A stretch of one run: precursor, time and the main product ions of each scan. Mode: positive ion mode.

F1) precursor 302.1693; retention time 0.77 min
54.001 8 / 58.034 72 / 59.041 75 / 60.050 58 / 74.973 14 / 97.987 10 / 114.976 100 / 122.980 11 / 124.996 7 / 150.975 17

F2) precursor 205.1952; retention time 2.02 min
55.013 66 / 67.012 34 / 68.014 9 / 69.027 24 / 76.994 50 / 79.009 55 / 81.024 100 / 91.007 22 / 93.021 38 / 107.036 22

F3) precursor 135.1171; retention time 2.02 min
50.984 30 / 51.986 9 / 53.000 25 / 64.996 32 / 67.011 7 / 76.993 100 / 77.999 11 / 79.009 21 / 91.006 35 / 105.022 9

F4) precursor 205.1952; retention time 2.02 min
55.014 49 / 67.011 15 / 69.026 28 / 76.994 37 / 79.008 52 / 81.024 100 / 91.007 27 / 93.022 32 / 95.036 17 / 107.035 18

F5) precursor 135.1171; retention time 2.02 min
50.984 37 / 55.013 15 / 64.997 29 / 66.002 9 / 76.994 100 / 77.999 22 / 79.008 29 / 91.009 29 / 92.010 13 / 105.021 23

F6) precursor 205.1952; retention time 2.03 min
55.014 95 / 57.028 21 / 67.012 25 / 69.026 39 / 76.994 43 / 79.009 83 / 81.024 100 / 91.008 60 / 94.025 20 / 105.023 18

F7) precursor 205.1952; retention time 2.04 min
55.015 98 / 67.011 33 / 69.026 29 / 76.995 41 / 79.009 40 / 81.025 100 / 91.008 36 / 93.023 33 / 94.029 20 / 95.038 17

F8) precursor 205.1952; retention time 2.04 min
55.013 40 / 67.012 29 / 69.026 15 / 76.994 17 / 79.008 18 / 81.025 100 / 91.007 29 / 93.021 18 / 105.023 13 / 107.035 23

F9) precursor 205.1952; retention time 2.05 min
55.014 94 / 67.010 21 / 76.993 48 / 79.009 70 / 81.024 100 / 82.028 17 / 91.006 50 / 93.023 25 / 95.036 41 / 107.036 25

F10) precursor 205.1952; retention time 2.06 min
55.013 100 / 67.009 51 / 69.026 34 / 76.994 44 / 79.009 30 / 81.023 82 / 91.006 72 / 93.022 52 / 94.033 13 / 105.019 16

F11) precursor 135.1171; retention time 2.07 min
50.984 40 / 51.989 5 / 52.999 31 / 55.016 26 / 64.996 32 / 76.995 100 / 77.999 10 / 79.010 63 / 91.009 62 / 92.010 7

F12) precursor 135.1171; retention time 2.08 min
50.984 56 / 55.014 15 / 64.996 23 / 66.002 4 / 66.998 4 / 76.995 100 / 78.000 9 / 79.009 37 / 91.007 31 / 105.021 7

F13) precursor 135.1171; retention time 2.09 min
50.984 24 / 53.000 9 / 54.000 5 / 55.015 28 / 64.995 31 / 66.002 7 / 76.994 100 / 78.002 7 / 79.009 47 / 91.009 22

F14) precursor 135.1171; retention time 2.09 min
50.984 32 / 52.999 14 / 55.013 25 / 62.981 9 / 64.995 28 / 67.010 14 / 76.994 100 / 77.998 12 / 79.011 28 / 91.008 41

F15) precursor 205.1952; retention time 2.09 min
52.998 15 / 55.015 90 / 67.011 59 / 69.028 26 / 76.995 42 / 79.010 36 / 81.024 100 / 91.008 70 / 93.023 39 / 105.021 17

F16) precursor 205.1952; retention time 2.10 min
55.013 100 / 67.012 36 / 68.015 19 / 69.028 22 / 76.993 55 / 79.008 58 / 81.024 49 / 82.025 15 / 91.007 56 / 93.022 58

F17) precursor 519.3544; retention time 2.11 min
58.024 9 / 60.039 7 / 102.006 8 / 123.066 30 / 135.063 7 / 141.052 11 / 187.055 99 / 188.056 12 / 298.086 100 / 299.090 13

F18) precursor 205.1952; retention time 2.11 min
55.014 55 / 67.011 42 / 76.994 44 / 79.009 95 / 81.024 100 / 91.007 98 / 93.022 38 / 95.037 32 / 107.036 23 / 109.053 23

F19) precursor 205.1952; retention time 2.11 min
53.000 31 / 55.015 95 / 67.010 21 / 69.027 23 / 76.992 45 / 79.011 76 / 81.024 100 / 91.008 36 / 105.021 21 / 107.032 33

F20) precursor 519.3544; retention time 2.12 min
58.025 9 / 102.008 16 / 109.052 12 / 123.066 100 / 124.069 12 / 135.064 24 / 187.055 56 / 205.140 12 / 256.036 14 / 298.087 70

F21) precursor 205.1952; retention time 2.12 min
55.014 97 / 67.011 45 / 69.027 52 / 76.992 56 / 79.009 100 / 81.025 56 / 91.008 39 / 93.023 48 / 94.030 57 / 95.036 44

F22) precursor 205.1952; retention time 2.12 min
53.000 21 / 55.014 100 / 67.013 88 / 76.994 40 / 79.008 87 / 81.025 65 / 91.007 88 / 93.023 54 / 105.025 39 / 107.036 85

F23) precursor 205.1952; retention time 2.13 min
52.999 27 / 55.014 100 / 67.011 54 / 69.025 37 / 76.996 70 / 77.995 34 / 79.010 49 / 81.024 77 / 91.007 85 / 93.023 36

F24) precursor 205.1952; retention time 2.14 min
52.998 37 / 55.015 97 / 67.013 31 / 69.028 29 / 76.994 37 / 79.010 78 / 81.024 100 / 91.008 59 / 93.021 36 / 107.038 37

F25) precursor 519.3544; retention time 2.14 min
102.008 26 / 109.053 10 / 114.014 8 / 123.066 100 / 124.072 7 / 135.066 46 / 187.055 50 / 205.137 10 / 256.038 29 / 298.086 40

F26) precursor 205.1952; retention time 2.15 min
55.014 100 / 67.012 30 / 69.026 18 / 76.995 52 / 79.010 43 / 81.025 72 / 82.026 15 / 91.008 42 / 93.023 58 / 107.037 23

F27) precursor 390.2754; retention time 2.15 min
81.024 30 / 93.024 48 / 95.037 32 / 107.037 38 / 109.052 47 / 113.020 38 / 123.066 100 / 135.066 91 / 141.014 60 / 149.081 29

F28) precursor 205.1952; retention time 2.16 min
55.014 84 / 67.010 49 / 69.026 34 / 76.993 38 / 79.008 100 / 81.024 73 / 91.008 49 / 93.022 50 / 105.020 34 / 107.034 17

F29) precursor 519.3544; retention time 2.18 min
58.007 10 / 60.023 8 / 102.000 12 / 123.067 37 / 135.071 14 / 141.056 6 / 187.079 100 / 188.080 13 / 205.173 6 / 298.158 42

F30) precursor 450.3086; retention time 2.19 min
71.998 36 / 99.997 100 / 102.001 34 / 109.049 31 / 114.015 24 / 118.012 20 / 123.067 90 / 135.071 63 / 183.059 15 / 229.077 16

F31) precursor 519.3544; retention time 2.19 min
58.025 17 / 102.007 19 / 123.066 100 / 135.064 50 / 141.049 20 / 187.054 78 / 188.054 15 / 205.139 19 / 256.039 15 / 298.087 29

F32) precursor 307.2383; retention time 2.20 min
57.004 100 / 57.028 10 / 67.010 13 / 81.024 45 / 93.022 21 / 103.001 36 / 107.037 22 / 123.066 63 / 124.071 12 / 135.064 17

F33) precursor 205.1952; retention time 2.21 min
55.015 42 / 57.029 20 / 76.994 58 / 79.009 31 / 81.024 100 / 91.009 23 / 93.021 12 / 95.039 19 / 107.038 31 / 123.068 11

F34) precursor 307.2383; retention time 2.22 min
55.015 12 / 57.005 100 / 81.025 46 / 93.023 13 / 95.037 18 / 103.002 39 / 107.038 14 / 109.051 13 / 123.066 65 / 135.065 25

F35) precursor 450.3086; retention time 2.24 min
72.012 36 / 93.022 12 / 100.003 94 / 102.007 29 / 109.054 25 / 114.016 12 / 123.067 100 / 135.067 34 / 149.079 11 / 183.036 20

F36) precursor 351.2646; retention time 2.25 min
55.013 25 / 56.009 71 / 81.024 44 / 93.023 35 / 95.038 28 / 102.007 100 / 107.037 30 / 109.053 40 / 123.066 76 / 135.065 52

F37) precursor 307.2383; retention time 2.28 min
57.004 59 / 67.010 28 / 81.024 90 / 93.023 66 / 95.038 26 / 103.001 25 / 107.037 29 / 109.051 21 / 123.067 100 / 135.065 42

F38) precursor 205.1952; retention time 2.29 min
55.014 100 / 67.012 76 / 69.027 41 / 76.995 50 / 79.008 58 / 81.025 86 / 91.007 41 / 93.022 46 / 95.037 19 / 123.066 16

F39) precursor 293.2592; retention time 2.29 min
55.014 56 / 67.012 39 / 69.026 60 / 81.025 100 / 93.022 85 / 95.038 63 / 107.037 68 / 109.052 44 / 123.066 55 / 135.064 43

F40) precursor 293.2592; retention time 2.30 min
55.014 67 / 67.012 100 / 69.027 31 / 79.009 29 / 81.025 69 / 93.023 67 / 107.037 58 / 109.051 50 / 123.067 64 / 135.065 35

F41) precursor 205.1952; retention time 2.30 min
52.999 16 / 55.014 60 / 67.011 31 / 69.027 26 / 76.994 29 / 79.010 43 / 81.025 100 / 91.008 48 / 93.023 23 / 105.023 16

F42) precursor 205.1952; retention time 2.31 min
55.014 100 / 64.995 13 / 67.011 36 / 76.994 62 / 79.009 68 / 81.024 95 / 91.006 59 / 93.022 56 / 105.018 16 / 107.035 15

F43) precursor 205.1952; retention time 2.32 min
55.014 71 / 69.028 26 / 76.995 37 / 79.009 77 / 81.024 100 / 82.027 38 / 91.006 45 / 93.022 51 / 95.039 36 / 105.022 48

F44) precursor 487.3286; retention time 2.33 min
137.019 100 / 138.021 5 / 155.029 29 / 266.057 3

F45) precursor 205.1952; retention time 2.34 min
52.998 20 / 55.014 46 / 67.012 26 / 76.993 19 / 79.010 84 / 81.024 100 / 91.006 30 / 93.022 24 / 95.038 21 / 105.022 34

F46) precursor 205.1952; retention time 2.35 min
52.998 30 / 55.014 62 / 67.010 91 / 69.027 40 / 76.996 37 / 79.009 100 / 81.025 81 / 91.006 38 / 93.021 69 / 105.021 24

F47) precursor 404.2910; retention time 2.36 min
81.025 7 / 107.037 7 / 109.052 7 / 123.067 33 / 135.064 20 / 155.030 95 / 158.036 23 / 159.022 9 / 183.024 100 / 184.025 13

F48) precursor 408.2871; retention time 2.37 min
56.009 21 / 81.024 20 / 93.022 23 / 102.007 23 / 109.053 13 / 113.022 16 / 123.067 88 / 135.065 30 / 149.080 27 / 159.024 100

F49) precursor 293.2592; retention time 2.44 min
69.027 24 / 79.008 50 / 81.024 82 / 82.027 24 / 89.022 35 / 91.006 27 / 93.022 100 / 107.037 92 / 123.068 86 / 135.066 24

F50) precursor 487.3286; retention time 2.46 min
110.082 5 / 123.116 3 / 137.069 100 / 138.072 11 / 155.080 31 / 266.113 6 / 269.112 23 / 286.172 4 / 487.323 8

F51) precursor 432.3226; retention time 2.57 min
111.091 15 / 123.116 18 / 129.103 7 / 135.119 8 / 155.081 15 / 157.096 59 / 211.109 7 / 228.134 100 / 229.135 13 / 432.323 17

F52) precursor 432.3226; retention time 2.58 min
107.085 6 / 110.062 8 / 111.091 13 / 123.115 22 / 135.116 8 / 155.080 14 / 157.097 76 / 228.135 100 / 229.136 14 / 432.319 19

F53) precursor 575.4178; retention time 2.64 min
86.096 4 / 104.107 17 / 135.117 3 / 184.072 12 / 197.165 100 / 198.166 7 / 225.159 11 / 243.170 49 / 244.171 6 / 575.413 15

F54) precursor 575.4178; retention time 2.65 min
104.107 14 / 123.115 5 / 184.072 14 / 197.165 100 / 198.170 8 / 225.159 7 / 243.170 50 / 244.175 9 / 354.197 3 / 575.414 16

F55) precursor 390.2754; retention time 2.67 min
55.014 22 / 81.024 35 / 93.022 26 / 95.038 37 / 107.036 34 / 109.052 53 / 113.022 20 / 123.066 100 / 135.066 84 / 141.014 70

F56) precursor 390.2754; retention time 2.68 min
69.027 19 / 81.025 29 / 93.023 27 / 95.039 26 / 107.037 52 / 109.052 49 / 123.067 100 / 135.065 78 / 141.014 46 / 149.084 29

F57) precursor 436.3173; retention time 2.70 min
56.010 33 / 81.025 22 / 109.052 25 / 113.022 43 / 123.066 98 / 130.035 80 / 135.066 26 / 141.015 35 / 149.081 29 / 187.054 100

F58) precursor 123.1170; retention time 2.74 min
50.985 41 / 53.000 68 / 54.001 17 / 55.015 62 / 56.021 14 / 64.994 28 / 76.993 100 / 77.999 13 / 79.008 60 / 95.019 20

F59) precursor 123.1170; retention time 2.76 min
50.981 33 / 52.999 28 / 55.016 10 / 66.001 9 / 67.010 19 / 76.993 100 / 79.010 41 / 81.023 18 / 91.005 13 / 93.023 7

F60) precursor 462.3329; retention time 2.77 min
59.031 12 / 60.039 43 / 101.012 15 / 102.007 9 / 123.067 19 / 169.078 11 / 199.017 57 / 230.058 10 / 258.092 100 / 259.092 17

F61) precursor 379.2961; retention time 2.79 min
56.010 73 / 81.025 26 / 93.023 23 / 95.038 20 / 102.007 18 / 107.037 16 / 109.053 27 / 123.067 32 / 130.037 100 / 135.067 19

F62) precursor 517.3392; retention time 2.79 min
81.024 13 / 82.020 56 / 123.066 67 / 127.036 80 / 135.066 41 / 149.080 18 / 194.037 26 / 225.032 27 / 268.075 100 / 269.079 20

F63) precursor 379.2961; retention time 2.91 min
56.009 36 / 67.012 10 / 81.025 30 / 93.022 12 / 102.007 15 / 107.036 12 / 123.067 22 / 130.037 100 / 131.039 12 / 135.066 22

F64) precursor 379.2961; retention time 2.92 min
56.009 39 / 67.012 11 / 81.026 13 / 93.023 10 / 95.039 9 / 109.052 18 / 123.067 34 / 130.036 100 / 135.068 11 / 149.079 13

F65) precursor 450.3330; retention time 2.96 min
81.024 20 / 109.054 17 / 123.066 100 / 127.034 24 / 135.066 64 / 142.034 56 / 149.079 27 / 158.028 78 / 186.058 28 / 201.069 38

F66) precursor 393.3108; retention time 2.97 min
70.021 49 / 81.024 18 / 93.023 14 / 95.038 12 / 109.050 13 / 115.035 29 / 123.067 30 / 135.064 19 / 144.050 100 / 149.079 13

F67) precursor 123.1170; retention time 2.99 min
52.998 84 / 54.002 19 / 57.894 41 / 64.995 48 / 67.011 31 / 68.937 25 / 76.994 83 / 77.999 19 / 79.010 18 / 91.010 100

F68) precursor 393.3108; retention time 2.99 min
70.023 37 / 81.024 28 / 93.023 15 / 102.008 61 / 109.052 15 / 121.050 14 / 123.067 33 / 135.065 33 / 144.051 100 / 149.079 30

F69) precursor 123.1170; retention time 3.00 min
50.984 17 / 53.001 36 / 55.892 22 / 56.024 23 / 57.895 30 / 64.995 75 / 76.994 100 / 79.010 61 / 81.025 17 / 91.007 22

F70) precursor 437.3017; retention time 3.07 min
81.023 17 / 87.993 17 / 93.021 12 / 107.037 11 / 115.984 12 / 116.021 60 / 123.066 100 / 124.069 14 / 135.065 42 / 162.020 16

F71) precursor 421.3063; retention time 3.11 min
81.024 13 / 95.038 13 / 100.027 10 / 101.022 26 / 123.066 30 / 125.019 10 / 143.030 27 / 144.047 19 / 172.043 100 / 173.050 10

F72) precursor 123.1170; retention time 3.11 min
50.985 67 / 52.999 6 / 55.013 17 / 64.998 11 / 67.011 11 / 76.995 93 / 77.999 11 / 79.010 100 / 80.930 7 / 94.027 5

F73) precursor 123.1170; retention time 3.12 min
50.984 19 / 52.999 56 / 55.014 15 / 58.032 10 / 66.003 42 / 76.995 100 / 77.999 26 / 79.007 43 / 91.006 12 / 95.020 53

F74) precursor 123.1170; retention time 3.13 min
49.976 17 / 50.982 35 / 54.977 11 / 55.016 19 / 64.994 50 / 68.016 19 / 76.994 100 / 79.009 49 / 80.917 28 / 93.020 10

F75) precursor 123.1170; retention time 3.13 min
50.983 19 / 52.999 30 / 55.014 18 / 62.919 13 / 64.997 19 / 66.997 8 / 76.994 100 / 79.010 31 / 81.023 15 / 91.006 10

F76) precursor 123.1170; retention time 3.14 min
50.982 18 / 52.998 27 / 55.013 44 / 64.994 16 / 66.001 33 / 76.993 100 / 79.009 65 / 80.012 19 / 81.024 8 / 91.006 67

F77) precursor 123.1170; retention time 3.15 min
50.986 13 / 52.998 29 / 55.015 22 / 66.007 6 / 67.011 33 / 76.994 100 / 77.996 14 / 79.010 14 / 91.008 24

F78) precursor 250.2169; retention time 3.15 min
55.014 52 / 67.011 41 / 69.026 45 / 79.010 39 / 81.025 100 / 93.024 59 / 95.038 28 / 107.037 54 / 123.067 23 / 135.065 32

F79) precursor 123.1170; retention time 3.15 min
50.981 25 / 52.999 60 / 55.014 66 / 64.995 65 / 67.011 25 / 76.993 100 / 77.996 55 / 79.010 47 / 80.012 30 / 91.006 25

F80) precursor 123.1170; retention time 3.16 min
52.999 39 / 55.014 35 / 64.996 15 / 66.004 17 / 67.012 9 / 67.891 8 / 76.996 100 / 79.012 17 / 81.026 12 / 91.009 32

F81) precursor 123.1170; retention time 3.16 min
50.984 61 / 51.898 12 / 52.999 37 / 54.002 11 / 55.013 30 / 56.016 13 / 64.996 28 / 76.994 100 / 79.010 66 / 93.019 35

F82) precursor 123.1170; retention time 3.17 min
53.000 15 / 55.015 19 / 62.920 17 / 64.994 32 / 67.011 28 / 76.994 100 / 79.013 43 / 80.930 15 / 91.004 23 / 93.021 36

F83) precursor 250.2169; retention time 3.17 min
55.014 52 / 67.011 41 / 69.027 48 / 76.996 23 / 79.010 44 / 81.024 100 / 93.021 44 / 123.068 68 / 124.069 24 / 135.066 79

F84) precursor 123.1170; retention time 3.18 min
50.982 23 / 52.999 63 / 55.015 40 / 64.995 15 / 67.013 10 / 76.996 100 / 77.995 19 / 79.010 74 / 91.010 14 / 93.020 33

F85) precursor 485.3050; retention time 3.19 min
81.025 11 / 82.020 12 / 109.052 12 / 123.067 89 / 127.035 15 / 135.066 36 / 149.078 13 / 162.005 30 / 236.041 100 / 237.042 13

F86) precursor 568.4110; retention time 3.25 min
81.023 5 / 123.066 60 / 135.065 24 / 145.007 5 / 178.106 15 / 187.018 20 / 218.100 100 / 219.101 11 / 236.110 17 / 347.144 6

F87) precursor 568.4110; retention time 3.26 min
81.025 7 / 109.055 6 / 123.067 40 / 135.065 28 / 178.104 29 / 184.018 5 / 187.018 33 / 218.099 100 / 219.104 13 / 236.109 21

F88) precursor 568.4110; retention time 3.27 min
109.051 8 / 123.066 54 / 135.065 22 / 145.008 9 / 178.105 27 / 187.017 24 / 218.099 100 / 219.101 17 / 236.109 14 / 399.213 19

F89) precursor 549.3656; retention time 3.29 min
89.024 10 / 109.050 13 / 123.066 100 / 124.068 11 / 135.066 20 / 149.079 11 / 173.038 29 / 182.985 9 / 205.141 15 / 211.012 9

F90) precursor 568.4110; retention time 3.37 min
123.115 52 / 124.116 5 / 135.115 21 / 178.155 20 / 187.070 43 / 218.152 100 / 219.154 13 / 236.161 13 / 364.220 9 / 568.409 25

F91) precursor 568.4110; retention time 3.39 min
123.067 48 / 124.069 13 / 135.064 22 / 145.008 11 / 178.104 18 / 187.018 39 / 218.099 100 / 219.103 21 / 236.108 19 / 364.172 12

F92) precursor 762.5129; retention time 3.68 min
184.072 15 / 315.240 7 / 327.235 4 / 373.247 36 / 374.246 12 / 412.250 10 / 430.267 55 / 431.271 14 / 541.309 4 / 762.513 100

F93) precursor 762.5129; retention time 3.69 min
123.115 7 / 184.074 19 / 226.081 4 / 327.243 8 / 373.244 46 / 374.245 13 / 412.256 4 / 430.266 47 / 431.270 17 / 762.514 100

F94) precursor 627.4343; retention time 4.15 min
123.117 11 / 124.036 46 / 151.036 17 / 234.073 14 / 262.070 15 / 327.241 39 / 328.238 10 / 373.244 35 / 483.283 100 / 484.286 32

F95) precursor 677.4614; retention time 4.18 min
86.097 5 / 87.097 4 / 98.020 8 / 123.116 8 / 184.073 29 / 327.240 4 / 373.245 100 / 374.250 27 / 456.249 7 / 677.460 37

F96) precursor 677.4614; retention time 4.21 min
98.024 4 / 123.115 5 / 135.115 3 / 169.059 4 / 327.238 5 / 373.249 100 / 374.251 20 / 430.269 5 / 456.246 15 / 677.464 51

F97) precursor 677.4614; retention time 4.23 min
124.036 4 / 169.055 4 / 184.070 3 / 327.238 4 / 373.248 100 / 374.249 24 / 430.264 3 / 456.244 14 / 457.250 4 / 677.462 50

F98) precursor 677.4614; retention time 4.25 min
98.021 8 / 124.035 5 / 169.054 8 / 184.073 5 / 373.249 100 / 374.248 19 / 430.266 8 / 456.248 11 / 457.247 7 / 677.462 54

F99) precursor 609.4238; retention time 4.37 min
123.116 14 / 124.037 31 / 135.116 6 / 159.075 10 / 169.058 22 / 277.175 8 / 327.240 12 / 373.247 100 / 374.249 20 / 609.421 19

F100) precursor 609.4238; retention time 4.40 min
123.116 10 / 124.037 19 / 149.134 5 / 159.076 9 / 169.057 19 / 205.196 7 / 327.242 11 / 373.247 100 / 374.249 26 / 609.422 16

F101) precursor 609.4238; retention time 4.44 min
123.117 23 / 124.038 48 / 159.076 27 / 169.058 53 / 204.098 11 / 277.175 9 / 327.242 20 / 373.249 100 / 374.251 28 / 609.427 20

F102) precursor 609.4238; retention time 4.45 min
123.117 11 / 124.037 24 / 159.077 8 / 169.058 54 / 277.176 13 / 327.241 12 / 373.247 100 / 374.249 18 / 405.240 7 / 609.425 16

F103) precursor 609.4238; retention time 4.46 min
124.036 34 / 135.114 8 / 169.058 44 / 277.178 7 / 327.243 12 / 328.243 7 / 373.246 100 / 374.247 25 / 405.236 9 / 609.424 26

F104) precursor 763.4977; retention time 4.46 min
169.059 12 / 205.192 5 / 210.033 4 / 327.251 6 / 373.245 100 / 374.251 14 / 375.249 6 / 542.285 28 / 543.280 8 / 763.501 80

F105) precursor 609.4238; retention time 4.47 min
123.118 6 / 124.037 31 / 135.115 7 / 159.077 8 / 169.058 32 / 277.176 10 / 373.245 100 / 374.246 19 / 405.233 9 / 609.420 19

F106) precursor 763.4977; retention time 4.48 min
124.037 16 / 327.237 12 / 328.240 7 / 373.247 100 / 374.249 40 / 516.316 11 / 542.280 32 / 543.289 8 / 559.311 9 / 763.499 98

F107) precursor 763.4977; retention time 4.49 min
123.118 10 / 124.036 14 / 169.059 10 / 184.075 10 / 373.246 100 / 374.247 38 / 542.285 34 / 543.293 11 / 559.303 9 / 763.498 70

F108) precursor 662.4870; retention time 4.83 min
59.048 1 / 148.047 1 / 173.131 1 / 211.082 1 / 212.945 1 / 254.113 2 / 417.308 1 / 458.297 11 / 459.296 3 / 662.488 100

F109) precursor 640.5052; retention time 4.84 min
109.100 14 / 123.116 62 / 124.118 13 / 130.086 16 / 135.115 14 / 149.131 15 / 187.108 100 / 205.193 17 / 232.128 15 / 391.293 11

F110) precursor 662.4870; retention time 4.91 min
59.048 3 / 152.069 2 / 213.122 2 / 226.083 2 / 254.109 6 / 258.150 3 / 458.298 12 / 459.305 2 / 462.338 1 / 662.489 100

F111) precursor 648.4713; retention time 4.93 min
149.135 1 / 169.054 1 / 197.091 3 / 401.275 9 / 402.275 3 / 424.720 1 / 426.264 1 / 444.284 7 / 445.284 3 / 648.472 100

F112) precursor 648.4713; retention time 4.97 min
123.114 2 / 197.087 1 / 373.246 2 / 401.278 10 / 402.290 3 / 403.277 2 / 444.281 12 / 445.289 2 / 446.332 2 / 648.474 100

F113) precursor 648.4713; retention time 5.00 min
67.057 2 / 123.121 2 / 197.085 3 / 199.108 2 / 241.094 2 / 244.134 2 / 401.275 9 / 402.276 4 / 444.283 6 / 648.472 100

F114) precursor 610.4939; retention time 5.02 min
121.100 7 / 123.116 87 / 130.085 17 / 135.119 23 / 149.135 8 / 175.109 7 / 185.092 100 / 205.195 10 / 406.304 8 / 610.490 20

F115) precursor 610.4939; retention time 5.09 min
109.101 7 / 123.117 68 / 130.086 6 / 135.116 28 / 175.108 7 / 185.093 100 / 186.098 9 / 205.197 8 / 406.305 8 / 610.495 14

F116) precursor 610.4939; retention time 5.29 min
109.101 9 / 123.116 73 / 130.085 16 / 135.117 30 / 175.107 8 / 185.092 100 / 186.092 8 / 205.193 11 / 406.304 9 / 610.497 11

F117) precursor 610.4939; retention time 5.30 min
109.100 7 / 123.117 76 / 124.121 7 / 130.086 6 / 135.116 25 / 185.093 100 / 186.097 9 / 205.195 8 / 406.305 6 / 610.489 13

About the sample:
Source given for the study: Marine sponges, algae and tunicates
Study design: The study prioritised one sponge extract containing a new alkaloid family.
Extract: n-BuOH partition of EtOH extract
Method: UPLC-QTOF MS/MS, Agilent 6545
Material: marine sponge n-BuOH extract
Data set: Marine Specimens Lab
